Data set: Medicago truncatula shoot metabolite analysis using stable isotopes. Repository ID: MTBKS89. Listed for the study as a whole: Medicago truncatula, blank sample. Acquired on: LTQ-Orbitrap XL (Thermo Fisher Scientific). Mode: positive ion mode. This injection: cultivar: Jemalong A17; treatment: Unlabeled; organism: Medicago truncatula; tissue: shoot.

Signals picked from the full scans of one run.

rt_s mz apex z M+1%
1176 411.163 2.4e5 1 19
1176 434.239 2.4e5 1 22
1179 595.167 7.9e5 1 32
1179 538.287 3.9e5 1 27
1179 261.145 3.2e5 - -
1179 472.203 2.5e5 - -
1181 515.211 2.9e5 - -
1181 209.154 2.6e5 1 14
1181 351.156 2.6e5 1 13
1181 412.218 2.3e5 - -
1181 400.218 2.3e5 - -
1181 459.206 2.1e5 2 42
1181 390.213 1.3e5 1 20
1181 393.187 1.3e5 - -
1183 257.081 5.0e5 1 15
1183 459.127 2.0e5 - -
1183 382.171 1.5e5 - -
1183 137.024 1.3e5 - -
1183 568.262 1.2e5 - -
1185 340.161 4.3e5 1 15
1185 333.166 2.1e5 - -
1185 370.171 1.5e5 - -
1185 368.192 1.4e5 1 16
1187 406.244 8.2e5 1 22
1187 369.080 7.2e5 1 16
1187 697.273 6.2e5 1 37
1187 434.276 3.0e5 1 25
1187 175.148 2.7e5 1 15
1187 411.200 2.3e5 1 19
1187 385.045 1.4e5 - -
1187 371.207 1.4e5 - -
1189 396.187 7.9e5 1 17
1189 424.218 4.9e5 1 18
1189 519.245 4.0e5 1 25
1189 401.143 2.3e5 - -
1191 402.177 5.7e5 1 20
1191 379.101 3.9e5 1 19
1191 466.193 2.5e5 1 20
1191 373.184 2.4e5 - -
1191 416.286 2.2e5 - -
1191 396.260 2.0e5 1 17
1191 398.109 1.3e5 - -
1193 423.180 3.4e5 1 21
1193 420.224 1.5e5 - -
1193 422.239 1.3e5 1 16
1193 602.247 1.3e5 - -
1196 468.238 1.4e5 - -
1196 445.162 1.4e5 - -
1196 293.117 1.2e5 - -
1198 523.205 8.3e5 1 21
1198 324.106 8.2e5 1 16
1198 319.150 7.1e5 1 13
1198 347.182 5.5e5 1 15
1198 386.077 2.2e5 - -
1198 191.052 1.5e5 - -
1198 568.262 1.2e5 - -
1200 307.176 5.2e5 1 13
1200 338.145 4.6e5 1 13
1200 352.234 4.2e5 1 16
1200 329.158 2.5e5 - -
1200 127.112 1.9e5 - -
1200 324.202 1.4e5 - -
1200 366.176 1.4e5 - -
1200 109.101 1.3e5 - -
1200 343.101 1.2e5 - -
1202 434.239 8.2e5 1 24
1202 227.128 6.7e5 1 13
1202 411.163 5.5e5 1 23
1202 381.176 5.4e5 1 17
1202 430.229 3.5e5 - -
1202 458.260 3.2e5 1 17
1202 426.234 2.9e5 - -
1202 389.181 2.2e5 - -
1202 441.234 1.9e5 1 21
1202 398.203 1.7e5 - -
1202 403.158 1.6e5 - -
1202 363.166 1.4e5 - -
1202 486.292 1.3e5 - -
1202 416.374 1.2e5 - -
1204 438.224 7.5e5 1 23
1204 393.166 7.5e5 1 20
1204 417.176 3.9e5 1 21
1204 339.119 1.3e5 - -
1206 384.187 7.4e5 1 16
1206 400.218 7.0e5 1 16
1206 462.234 6.1e5 1 21
1206 412.218 5.7e5 1 19
1206 439.158 3.2e5 1 18
1206 389.142 3.1e5 1 16
1206 367.161 3.0e5 1 16
1206 428.250 2.8e5 - -
1206 228.065 2.1e5 - -
1206 249.061 2.0e5 1 11
1206 309.118 1.9e5 - -
1206 237.071 1.9e5 2 21
1206 501.129 1.8e5 - -
1206 337.140 1.6e5 - -
1208 457.169 7.5e5 1 23
1208 452.213 6.0e5 1 20
1208 538.287 2.9e5 1 28
